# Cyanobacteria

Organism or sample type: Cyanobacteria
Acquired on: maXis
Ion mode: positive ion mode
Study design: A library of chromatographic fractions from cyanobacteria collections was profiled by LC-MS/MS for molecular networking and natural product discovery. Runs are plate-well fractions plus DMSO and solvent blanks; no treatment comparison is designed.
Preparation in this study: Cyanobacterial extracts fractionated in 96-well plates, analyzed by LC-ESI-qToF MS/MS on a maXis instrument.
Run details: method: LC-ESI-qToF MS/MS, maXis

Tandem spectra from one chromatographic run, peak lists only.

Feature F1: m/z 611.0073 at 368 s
ms2 = [(217.087, 32), (284.131, 39), (287.172, 33), (303.188, 34), (343.146, 33), (344.201, 41), (384.122, 34), (389.233, 35), (465.189, 52), (466.241, 43), (551.223, 100), (552.230, 50), (553.242, 57), (609.273, 37)]

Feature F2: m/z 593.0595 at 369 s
ms2 = [(109.068, 21), (135.044, 43), (138.093, 45), (166.088, 84), (220.099, 22), (248.091, 100), (249.096, 22), (279.135, 44), (279.195, 27), (301.113, 29), (372.252, 31), (480.249, 43), (557.317, 55), (558.318, 41)]

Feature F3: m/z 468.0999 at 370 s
ms2 = [(135.083, 18), (163.077, 19), (199.054, 31), (201.048, 17), (212.087, 12), (226.112, 13), (230.094, 32), (231.096, 12), (232.092, 11), (400.232, 15), (436.261, 100), (437.266, 40), (438.255, 22), (439.251, 13)]

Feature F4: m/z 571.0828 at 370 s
ms2 = [(170.038, 25), (171.024, 54), (202.064, 100), (203.070, 25), (204.064, 35), (408.229, 27), (414.268, 30), (426.239, 83), (428.238, 30), (440.254, 29), (441.259, 26), (458.263, 70), (553.302, 83), (554.308, 33)]

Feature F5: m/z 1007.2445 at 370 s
ms2 = [(145.096, 9), (321.130, 10), (409.200, 11), (487.315, 10), (490.273, 22), (510.324, 15), (515.318, 100), (515.570, 10), (516.321, 46), (550.265, 10), (561.314, 12), (573.058, 10), (586.460, 10), (997.956, 12)]

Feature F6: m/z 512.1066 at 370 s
ms2 = [(164.100, 13), (213.132, 14), (275.156, 16), (292.137, 16), (313.279, 15), (331.282, 29), (344.170, 13), (344.194, 21), (353.272, 16), (375.185, 13), (427.255, 20), (470.306, 14), (509.242, 16), (510.328, 100)]

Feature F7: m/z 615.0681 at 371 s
ms2 = [(267.087, 18), (303.192, 13), (393.184, 26), (437.261, 31), (438.270, 12), (456.282, 12), (463.240, 22), (481.252, 13), (565.276, 13), (568.276, 12), (597.301, 100), (598.306, 44), (599.313, 10), (612.260, 17)]

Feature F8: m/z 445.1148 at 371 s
ms2 = [(137.939, 74), (181.086, 79), (199.055, 73), (223.089, 74), (265.819, 80), (275.067, 80), (315.125, 74), (355.284, 73), (370.068, 98), (378.085, 73), (405.766, 79), (412.294, 89), (424.760, 100), (443.261, 89)]

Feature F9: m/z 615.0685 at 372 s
ms2 = [(267.087, 14), (393.190, 20), (394.202, 9), (437.267, 35), (438.265, 10), (439.240, 11), (463.246, 31), (464.249, 20), (549.299, 7), (565.276, 12), (566.284, 8), (597.303, 100), (598.305, 34), (599.309, 10)]

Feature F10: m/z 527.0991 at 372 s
ms2 = [(99.045, 19), (133.066, 11), (149.101, 11), (164.108, 16), (173.100, 12), (186.091, 35), (223.130, 50), (224.140, 11), (307.147, 18), (396.214, 51), (397.215, 12), (414.225, 89), (415.225, 15), (525.286, 100)]

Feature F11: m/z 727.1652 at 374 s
ms2 = [(165.114, 81), (172.077, 81), (210.124, 100), (229.143, 83), (243.160, 86), (342.133, 81), (391.242, 81), (430.906, 85), (539.622, 90), (565.655, 83), (581.229, 83), (668.347, 83), (709.381, 81), (725.491, 97)]

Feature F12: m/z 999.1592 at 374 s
ms2 = [(222.160, 12), (238.193, 11), (299.066, 10), (407.239, 53), (408.250, 13), (429.156, 11), (573.282, 11), (597.300, 15), (615.312, 100), (616.325, 23), (617.315, 14), (617.379, 13), (654.233, 11), (662.162, 11)]

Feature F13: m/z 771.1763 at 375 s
ms2 = [(161.065, 65), (179.094, 75), (243.137, 62), (285.250, 64), (298.124, 64), (358.163, 66), (389.232, 100), (409.314, 65), (422.156, 64), (509.264, 64), (557.295, 66), (601.394, 69), (768.444, 65), (768.526, 88)]

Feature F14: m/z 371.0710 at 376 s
ms2 = [(123.084, 17), (128.041, 15), (145.068, 16), (164.108, 100), (211.115, 18), (257.188, 17), (275.198, 28), (278.142, 17), (285.129, 19), (311.184, 15), (316.157, 18), (329.161, 15), (332.139, 15), (346.237, 52)]

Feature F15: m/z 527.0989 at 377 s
ms2 = [(147.083, 8), (161.136, 8), (164.107, 17), (186.092, 36), (187.095, 15), (223.133, 59), (223.160, 9), (374.245, 9), (396.216, 25), (397.218, 20), (414.226, 100), (415.229, 20), (416.239, 10), (525.289, 19)]

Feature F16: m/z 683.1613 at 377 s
ms2 = [(115.022, 57), (147.078, 58), (236.277, 99), (240.163, 55), (262.249, 59), (298.124, 55), (404.276, 51), (406.239, 60), (485.192, 52), (548.241, 64), (585.392, 54), (597.313, 100), (658.623, 52), (681.409, 53)]

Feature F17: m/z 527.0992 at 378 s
ms2 = [(105.073, 18), (162.099, 17), (164.108, 38), (180.142, 25), (186.088, 56), (223.131, 54), (224.131, 20), (232.094, 24), (294.134, 17), (396.212, 36), (397.219, 25), (414.224, 100), (415.230, 56), (525.292, 34)]

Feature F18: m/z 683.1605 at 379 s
ms2 = [(109.032, 69), (235.156, 64), (335.213, 63), (345.203, 100), (361.245, 73), (366.211, 62), (376.250, 62), (388.100, 64), (467.759, 67), (480.298, 64), (505.847, 83), (526.272, 63), (615.388, 63), (679.849, 83)]

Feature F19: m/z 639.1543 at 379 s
ms2 = [(118.066, 73), (170.094, 80), (220.044, 68), (285.247, 77), (298.120, 67), (333.134, 81), (403.288, 71), (429.220, 65), (460.219, 71), (479.370, 65), (490.254, 65), (553.297, 84), (619.547, 69), (636.455, 100)]

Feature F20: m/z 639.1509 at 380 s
ms2 = [(137.090, 83), (138.094, 97), (246.154, 80), (250.164, 83), (384.263, 83), (413.208, 88), (423.141, 88), (447.239, 85), (456.278, 100), (507.334, 83), (525.723, 88), (553.300, 92), (603.391, 85), (637.221, 83)]

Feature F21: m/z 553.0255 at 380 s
ms2 = [(122.068, 30), (166.156, 31), (202.062, 31), (245.091, 33), (259.126, 31), (409.059, 31), (453.220, 37), (471.783, 35), (481.260, 30), (525.247, 58), (526.248, 46), (537.382, 32), (551.232, 42), (551.355, 100)]

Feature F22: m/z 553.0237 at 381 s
ms2 = [(171.022, 36), (202.066, 26), (437.270, 26), (438.205, 36), (439.219, 28), (452.215, 36), (465.191, 40), (481.251, 29), (524.203, 24), (525.247, 56), (526.252, 30), (549.290, 26), (551.234, 28), (551.353, 100)]

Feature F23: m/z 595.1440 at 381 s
ms2 = [(132.992, 49), (203.045, 47), (214.121, 89), (271.167, 49), (304.147, 49), (309.186, 47), (324.158, 56), (355.127, 61), (399.771, 47), (412.286, 55), (533.790, 51), (570.750, 51), (585.391, 50), (593.295, 100)]

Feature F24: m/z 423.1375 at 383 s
ms2 = [(107.059, 26), (171.076, 30), (215.183, 25), (219.071, 37), (293.097, 24), (336.174, 23), (347.150, 25), (367.210, 25), (375.219, 24), (378.186, 24), (401.133, 27), (403.176, 23), (403.288, 23), (421.292, 100)]

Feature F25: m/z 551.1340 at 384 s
ms2 = [(162.940, 73), (208.104, 80), (211.132, 77), (287.145, 68), (303.047, 70), (395.086, 73), (418.269, 77), (444.193, 72), (465.194, 69), (507.227, 100), (509.254, 68), (521.352, 80), (525.244, 86), (545.779, 72)]

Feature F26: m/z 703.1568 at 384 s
ms2 = [(139.108, 5), (159.968, 4), (162.054, 5), (199.114, 4), (212.140, 4), (243.166, 5), (257.048, 4), (321.163, 17), (346.253, 4), (361.233, 8), (363.214, 100), (364.216, 26), (365.220, 8), (472.709, 5)]

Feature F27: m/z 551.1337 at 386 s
ms2 = [(159.121, 67), (167.874, 91), (170.091, 69), (185.074, 67), (287.146, 69), (295.122, 76), (308.186, 73), (346.209, 74), (362.186, 69), (418.258, 81), (459.217, 74), (463.191, 71), (465.230, 100), (507.237, 81)]

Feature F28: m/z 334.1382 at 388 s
ms2 = [(90.961, 82), (105.071, 91), (143.088, 94), (153.062, 88), (171.101, 91), (177.122, 78), (234.122, 74), (251.131, 72), (258.153, 97), (274.197, 71), (275.197, 100), (276.202, 71), (317.251, 74), (332.231, 71)]

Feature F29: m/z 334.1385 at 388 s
ms2 = [(84.069, 23), (131.085, 42), (151.084, 22), (166.093, 47), (177.126, 100), (219.181, 25), (248.135, 22), (257.190, 33), (275.198, 72), (293.218, 31), (314.277, 29), (331.233, 37), (332.225, 31), (332.328, 34)]

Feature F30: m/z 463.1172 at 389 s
ms2 = [(181.102, 55), (199.097, 55), (209.113, 67), (237.051, 61), (256.120, 92), (290.127, 98), (299.135, 63), (366.203, 55), (367.946, 61), (377.194, 79), (383.197, 61), (389.230, 100), (403.116, 73), (406.227, 65)]

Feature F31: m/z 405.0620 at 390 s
ms2 = [(94.077, 60), (195.016, 55), (200.112, 54), (207.138, 49), (247.183, 57), (263.163, 91), (277.160, 60), (289.182, 56), (305.168, 100), (306.188, 54), (309.105, 55), (326.682, 53), (337.076, 54), (387.175, 49)]

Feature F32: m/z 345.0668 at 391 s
ms2 = [(109.070, 35), (113.061, 45), (201.056, 37), (207.098, 38), (218.125, 52), (258.873, 43), (283.183, 36), (285.189, 34), (286.181, 36), (291.114, 41), (307.159, 42), (310.152, 36), (320.104, 55), (343.221, 100)]

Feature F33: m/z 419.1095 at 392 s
ms2 = [(290.147, 82), (293.133, 100), (299.135, 49), (307.215, 50), (319.257, 51), (329.178, 50), (330.650, 55), (334.140, 52), (339.242, 49), (351.222, 49), (353.175, 57), (353.205, 48), (359.264, 50), (408.211, 52)]

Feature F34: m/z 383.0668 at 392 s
ms2 = [(124.128, 7), (149.097, 8), (159.118, 6), (173.018, 7), (186.876, 6), (203.139, 6), (223.131, 24), (267.164, 7), (323.198, 100), (324.200, 32), (325.213, 10), (330.755, 6), (341.209, 9), (381.261, 8)]

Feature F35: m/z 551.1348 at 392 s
ms2 = [(131.083, 60), (178.089, 72), (202.061, 100), (309.175, 63), (326.221, 58), (333.239, 54), (344.397, 62), (389.274, 73), (412.310, 59), (418.264, 63), (424.250, 67), (493.241, 87), (545.792, 55), (549.282, 67)]

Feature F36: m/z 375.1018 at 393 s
ms2 = [(147.119, 47), (164.106, 77), (277.177, 53), (289.148, 52), (295.171, 87), (333.204, 100), (373.233, 81)]

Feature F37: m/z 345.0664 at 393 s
ms2 = [(143.094, 33), (148.084, 30), (171.113, 35), (211.153, 33), (227.147, 30), (231.136, 54), (251.234, 32), (295.180, 37), (299.203, 35), (316.228, 39), (319.225, 34), (326.272, 37), (342.325, 30), (343.228, 100)]

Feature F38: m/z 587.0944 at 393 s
ms2 = [(112.077, 16), (122.065, 14), (154.087, 100), (155.089, 15), (222.118, 14), (267.268, 32), (341.300, 18), (360.144, 14), (396.251, 16), (407.134, 14), (414.261, 33), (463.213, 16), (527.308, 79), (528.313, 28)]

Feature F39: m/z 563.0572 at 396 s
ms2 = [(135.045, 14), (139.098, 10), (154.090, 14), (166.086, 29), (236.094, 23), (248.093, 10), (332.111, 8), (381.137, 10), (388.246, 10), (389.248, 14), (524.282, 11), (559.249, 17), (560.260, 45), (561.259, 100)]

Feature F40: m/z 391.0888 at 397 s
ms2 = [(137.054, 43), (153.072, 44), (159.081, 71), (262.136, 56), (265.141, 43), (272.174, 45), (284.864, 44), (315.194, 60), (331.189, 52), (343.189, 65), (362.163, 44), (373.239, 62), (376.292, 61), (389.231, 100)]

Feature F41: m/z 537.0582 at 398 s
ms2 = [(158.966, 12), (164.104, 22), (165.137, 12), (171.022, 41), (172.029, 11), (202.065, 70), (204.061, 18), (205.059, 13), (298.125, 17), (424.222, 100), (425.226, 29), (426.226, 34), (440.256, 13), (534.327, 12)]

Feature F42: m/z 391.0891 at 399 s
ms2 = [(133.105, 30), (157.104, 29), (197.131, 30), (237.100, 28), (241.156, 28), (248.129, 35), (314.196, 33), (331.190, 58), (331.273, 28), (333.214, 30), (343.194, 33), (361.682, 28), (376.265, 37), (389.227, 100)]

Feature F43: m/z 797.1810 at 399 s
ms2 = [(203.053, 35), (269.163, 54), (287.256, 36), (343.138, 34), (407.246, 38), (442.248, 65), (443.260, 44), (469.279, 69), (470.282, 38), (538.485, 34), (569.294, 54), (653.988, 35), (793.457, 36), (795.484, 100)]

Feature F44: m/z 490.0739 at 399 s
ms2 = [(140.070, 16), (164.108, 100), (167.141, 27), (182.033, 15), (304.171, 15), (330.239, 18), (358.239, 99), (359.240, 32), (360.214, 92), (361.222, 19), (383.158, 16), (386.177, 17), (421.286, 16), (473.300, 17)]

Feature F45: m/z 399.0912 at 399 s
ms2 = [(135.079, 14), (137.062, 11), (144.081, 100), (145.094, 17), (154.081, 12), (164.109, 30), (208.158, 11), (263.134, 11), (267.144, 11), (319.226, 18), (354.182, 13), (367.273, 93), (368.278, 33), (374.273, 15)]

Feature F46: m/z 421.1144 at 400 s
ms2 = [(164.108, 14), (244.170, 14), (255.229, 14), (263.126, 18), (277.172, 19), (314.157, 15), (321.708, 16), (333.241, 14), (382.218, 17), (399.278, 15), (415.189, 15), (419.186, 23), (419.275, 100), (419.319, 15)]

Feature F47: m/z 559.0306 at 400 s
ms2 = [(138.091, 71), (153.056, 37), (166.087, 94), (167.093, 67), (220.096, 50), (236.094, 39), (248.090, 100), (388.250, 62), (396.208, 43), (410.228, 41), (515.715, 40), (523.278, 34), (555.361, 39), (556.350, 58)]

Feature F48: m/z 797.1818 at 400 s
ms2 = [(195.049, 22), (375.252, 100), (376.255, 29), (399.244, 28), (417.257, 32), (421.285, 34), (427.249, 21), (442.255, 73), (447.314, 45), (469.277, 61), (470.274, 25), (569.298, 25), (570.293, 23), (795.485, 23)]

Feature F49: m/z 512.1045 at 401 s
ms2 = [(223.127, 14), (223.163, 5), (251.112, 6), (277.189, 6), (285.707, 5), (288.077, 6), (323.234, 5), (344.195, 100), (345.197, 13), (346.198, 7), (380.221, 10), (402.258, 6), (437.221, 12), (510.272, 8)]

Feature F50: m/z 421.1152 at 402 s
ms2 = [(153.053, 27), (221.111, 28), (250.039, 28), (270.100, 26), (283.146, 25), (289.152, 26), (291.149, 29), (315.185, 27), (321.145, 32), (333.156, 28), (342.244, 25), (375.215, 32), (376.165, 26), (419.276, 100)]

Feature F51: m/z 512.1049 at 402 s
ms2 = [(187.181, 11), (189.160, 9), (198.009, 11), (222.121, 12), (223.130, 21), (227.102, 10), (248.135, 9), (344.195, 100), (345.198, 19), (346.197, 13), (375.248, 15), (380.222, 16), (437.222, 18), (509.376, 11)]

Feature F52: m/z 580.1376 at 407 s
ms2 = [(161.098, 34), (223.134, 50), (241.169, 39), (270.316, 100), (344.191, 45), (349.232, 38), (387.218, 34), (403.129, 38), (423.211, 36), (449.114, 40), (457.146, 38), (562.323, 40), (572.692, 35), (577.828, 34)]

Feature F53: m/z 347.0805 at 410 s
ms2 = [(145.099, 23), (175.113, 14), (190.163, 13), (205.119, 15), (240.107, 13), (246.160, 83), (260.173, 57), (261.177, 23), (270.315, 100), (271.318, 33), (303.879, 14), (315.188, 17), (345.204, 26), (345.244, 19)]

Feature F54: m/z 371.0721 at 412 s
ms2 = [(117.071, 29), (129.074, 29), (164.108, 54), (171.024, 29), (195.145, 29), (215.165, 31), (243.135, 100), (247.208, 29), (257.971, 38), (275.205, 58), (325.175, 36), (326.100, 29), (349.179, 44), (351.240, 29)]

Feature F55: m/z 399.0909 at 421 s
ms2 = [(122.068, 57), (133.068, 50), (155.137, 50), (164.106, 100), (199.030, 62), (209.136, 51), (217.102, 60), (286.161, 49), (301.176, 58), (309.193, 52), (311.187, 96), (331.008, 51), (378.217, 57), (397.232, 80)]

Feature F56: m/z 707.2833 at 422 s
ms2 = [(348.287, 30), (349.289, 8), (382.271, 100), (383.275, 24), (384.277, 3)]

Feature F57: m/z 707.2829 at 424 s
ms2 = [(348.287, 35), (349.293, 17), (382.272, 100), (383.274, 35), (384.277, 5), (385.283, 3)]

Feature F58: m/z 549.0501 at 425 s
ms2 = [(135.045, 44), (138.090, 33), (163.150, 23), (166.087, 88), (181.157, 23), (194.191, 26), (220.101, 50), (248.091, 100), (346.237, 44), (378.266, 55), (379.262, 25), (499.272, 27), (513.285, 56), (533.269, 25)]

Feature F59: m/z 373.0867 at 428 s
ms2 = [(164.107, 35), (205.085, 19), (275.162, 15), (331.189, 50), (332.191, 17), (346.235, 16), (347.239, 17), (371.219, 100)]

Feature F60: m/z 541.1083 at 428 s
ms2 = [(113.035, 46), (192.095, 45), (219.136, 45), (237.122, 50), (270.090, 56), (294.165, 58), (328.147, 66), (359.194, 69), (361.241, 72), (362.265, 54), (405.235, 100), (414.990, 50), (498.489, 54), (534.751, 47)]

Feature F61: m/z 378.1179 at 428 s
ms2 = [(86.043, 9), (133.084, 11), (164.110, 11), (171.128, 8), (248.069, 10), (251.169, 8), (301.183, 8), (303.155, 9), (333.205, 9), (335.222, 37), (351.696, 9), (365.168, 8), (375.249, 100), (376.251, 59)]

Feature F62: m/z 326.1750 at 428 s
ms2 = [(105.071, 4), (119.085, 4), (182.157, 4), (220.135, 5), (229.078, 5), (250.186, 4), (269.181, 4), (277.184, 5), (286.242, 5), (286.316, 4), (294.280, 100), (295.281, 19), (307.156, 4), (316.185, 5)]

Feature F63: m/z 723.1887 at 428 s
ms2 = [(331.186, 2), (373.236, 100), (374.238, 28), (375.248, 10), (377.265, 15), (378.271, 4)]

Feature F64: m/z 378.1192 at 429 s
ms2 = [(86.104, 9), (161.055, 9), (164.054, 9), (185.109, 9), (242.837, 9), (265.199, 9), (275.097, 10), (321.253, 14), (331.088, 10), (336.230, 15), (344.674, 10), (351.207, 9), (375.246, 100), (376.256, 29)]

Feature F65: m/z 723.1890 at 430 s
ms2 = [(331.185, 3), (371.220, 4), (373.235, 100), (374.238, 26), (375.249, 9), (376.250, 4), (377.265, 24), (378.270, 3), (479.374, 3)]

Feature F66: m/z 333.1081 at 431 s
ms2 = [(95.085, 27), (125.097, 35), (171.103, 43), (189.114, 23), (265.179, 21), (273.186, 100), (275.202, 22), (276.201, 18), (282.093, 18), (291.194, 43), (299.197, 23), (312.111, 18), (313.371, 19), (331.225, 40)]

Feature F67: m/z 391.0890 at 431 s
ms2 = [(129.070, 35), (133.029, 35), (149.035, 34), (163.110, 36), (168.104, 37), (247.163, 80), (263.165, 58), (275.157, 36), (277.184, 35), (293.172, 100), (305.175, 58), (317.021, 38), (361.236, 37), (389.268, 49)]

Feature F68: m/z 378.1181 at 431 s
ms2 = [(143.091, 14), (165.114, 16), (229.071, 15), (252.101, 15), (257.162, 16), (264.209, 15), (282.872, 14), (291.173, 14), (309.137, 14), (322.784, 14), (333.196, 16), (347.091, 16), (375.250, 100), (376.248, 55)]

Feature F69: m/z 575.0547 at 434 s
ms2 = [(135.046, 45), (138.092, 45), (166.088, 100), (188.074, 28), (248.091, 94), (257.067, 26), (362.175, 25), (372.255, 30), (404.276, 81), (405.284, 58), (414.225, 24), (426.265, 28), (517.339, 26), (539.314, 53)]

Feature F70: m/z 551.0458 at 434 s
ms2 = [(129.076, 23), (143.025, 22), (183.082, 21), (240.175, 26), (408.232, 33), (440.252, 100), (441.262, 49), (457.981, 22), (461.236, 33), (475.253, 22), (496.146, 21), (505.260, 24), (533.276, 32), (549.267, 42)]

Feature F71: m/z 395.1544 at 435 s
ms2 = [(105.081, 13), (123.086, 15), (153.095, 14), (161.136, 14), (218.015, 12), (233.116, 13), (251.098, 13), (275.196, 13), (305.151, 15), (333.240, 14), (350.198, 14), (379.206, 12), (393.196, 18), (393.295, 100)]

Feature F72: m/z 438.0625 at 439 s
ms2 = [(148.964, 65), (178.126, 51), (199.151, 51), (202.963, 51), (228.048, 62), (229.086, 49), (231.141, 51), (251.099, 94), (268.180, 49), (270.063, 76), (289.111, 72), (351.192, 57), (373.237, 100), (436.228, 58)]

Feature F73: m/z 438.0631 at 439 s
ms2 = [(233.117, 47), (249.144, 32), (250.153, 28), (251.105, 21), (277.217, 33), (279.239, 24), (293.174, 26), (373.237, 100), (374.226, 38), (374.280, 21), (389.230, 48), (403.282, 39), (415.749, 25), (435.272, 33)]

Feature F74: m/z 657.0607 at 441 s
ms2 = [(259.129, 21), (307.150, 24), (310.112, 19), (373.234, 33), (374.238, 33), (419.263, 20), (437.267, 100), (455.278, 23), (463.243, 34), (607.300, 21), (639.311, 79), (640.309, 76), (641.323, 32), (642.311, 19)]

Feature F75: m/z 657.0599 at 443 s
ms2 = [(175.159, 13), (197.084, 14), (211.208, 13), (339.206, 13), (373.233, 33), (374.244, 14), (437.268, 93), (438.273, 24), (456.291, 19), (568.770, 14), (639.310, 100), (640.318, 44), (641.314, 14), (655.232, 17)]

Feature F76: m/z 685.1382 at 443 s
ms2 = [(227.120, 26), (273.186, 26), (337.234, 35), (359.223, 26), (363.228, 27), (371.137, 32), (373.235, 89), (382.267, 35), (470.286, 28), (497.309, 67), (498.315, 100), (507.368, 47), (511.773, 30), (683.388, 27)]

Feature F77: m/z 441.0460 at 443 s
ms2 = [(114.051, 8), (139.113, 8), (140.084, 9), (157.017, 8), (165.127, 9), (211.066, 10), (313.171, 8), (373.235, 100), (374.240, 34), (376.254, 9), (379.368, 9), (391.187, 9), (438.248, 8), (439.245, 15)]

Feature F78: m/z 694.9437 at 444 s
ms2 = [(267.085, 18), (348.287, 100), (373.234, 68), (393.182, 13), (515.175, 15), (516.173, 16), (541.160, 30), (543.151, 18), (675.213, 58), (676.220, 42), (677.211, 73), (678.217, 15), (693.224, 97), (693.420, 14)]

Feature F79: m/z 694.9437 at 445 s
ms2 = [(267.085, 7), (348.288, 17), (349.289, 5), (373.234, 19), (393.185, 7), (515.175, 6), (517.167, 7), (541.157, 6), (543.151, 7), (675.214, 28), (676.215, 9), (677.210, 30), (678.213, 7), (693.223, 100)]

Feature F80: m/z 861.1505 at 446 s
ms2 = [(185.043, 58), (301.090, 58), (315.104, 57), (363.185, 52), (535.244, 54), (551.283, 59), (593.306, 100), (594.277, 56), (665.339, 76), (677.376, 76), (705.371, 80), (769.414, 64), (797.447, 52), (815.454, 87)]

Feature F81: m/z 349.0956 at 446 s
ms2 = [(171.106, 10), (220.139, 14), (223.136, 14), (248.178, 38), (249.147, 43), (249.170, 14), (269.106, 11), (273.184, 17), (277.176, 14), (289.176, 35), (291.196, 100), (292.199, 20), (309.206, 11), (333.242, 15)]

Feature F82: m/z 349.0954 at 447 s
ms2 = [(220.142, 22), (247.169, 12), (248.175, 10), (249.145, 100), (250.151, 19), (261.144, 10), (273.184, 21), (289.177, 35), (289.233, 9), (290.703, 14), (291.197, 89), (292.201, 16), (331.227, 14), (333.243, 10)]

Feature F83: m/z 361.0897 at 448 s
ms2 = [(130.069, 7), (181.140, 7), (204.144, 8), (263.139, 7), (293.210, 100), (294.213, 24), (309.676, 7), (320.040, 7), (328.265, 47), (329.272, 13), (330.260, 7), (338.239, 9), (343.223, 12), (359.255, 10)]

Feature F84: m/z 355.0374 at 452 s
ms2 = [(130.998, 65), (141.021, 59), (155.110, 62), (195.138, 62), (217.081, 73), (228.144, 96), (247.134, 100), (265.149, 100), (275.205, 70), (290.702, 59), (292.199, 86), (309.203, 64), (338.191, 59), (338.348, 61)]

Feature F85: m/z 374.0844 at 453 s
ms2 = [(131.071, 4), (149.085, 4), (164.108, 38), (165.110, 8), (190.090, 4), (207.101, 6), (290.195, 5), (293.211, 100), (294.213, 41), (295.214, 11), (346.238, 29), (347.240, 7), (348.240, 4), (371.146, 5)]

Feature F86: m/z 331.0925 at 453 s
ms2 = [(123.121, 28), (173.108, 37), (188.994, 27), (189.166, 46), (244.883, 29), (274.177, 28), (288.165, 29), (289.177, 36), (290.200, 100), (290.699, 28), (291.145, 29), (303.134, 29), (329.207, 46), (329.245, 48)]

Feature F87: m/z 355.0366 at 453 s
ms2 = [(91.056, 35), (134.108, 40), (145.103, 35), (149.056, 35), (173.113, 36), (176.113, 38), (220.937, 35), (231.163, 38), (275.196, 48), (282.741, 40), (292.199, 100), (293.216, 37), (294.222, 54), (323.151, 53)]

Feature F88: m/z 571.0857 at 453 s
ms2 = [(207.144, 43), (224.167, 41), (224.814, 48), (228.273, 43), (294.216, 100), (298.346, 55), (341.186, 50), (344.656, 39), (347.191, 45), (364.842, 45), (408.229, 58), (533.257, 41), (568.420, 62), (568.565, 62)]

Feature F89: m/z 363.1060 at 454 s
ms2 = [(185.099, 16), (200.194, 13), (211.057, 13), (211.118, 26), (264.109, 14), (276.178, 13), (285.200, 13), (293.210, 100), (294.211, 37), (294.271, 15), (303.230, 30), (341.179, 21), (360.260, 18), (361.235, 27)]

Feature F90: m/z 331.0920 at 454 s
ms2 = [(99.086, 23), (173.102, 23), (229.174, 23), (267.187, 26), (268.151, 26), (271.138, 23), (274.197, 23), (289.180, 41), (289.691, 26), (290.194, 34), (291.201, 42), (301.178, 24), (329.211, 51), (329.242, 100)]

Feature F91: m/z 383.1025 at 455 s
ms2 = [(71.889, 72), (103.039, 71), (169.109, 64), (186.018, 78), (277.184, 83), (278.186, 73), (323.199, 72), (338.255, 65), (340.883, 77), (341.175, 94), (342.188, 100), (354.284, 74), (369.181, 71), (381.302, 91)]
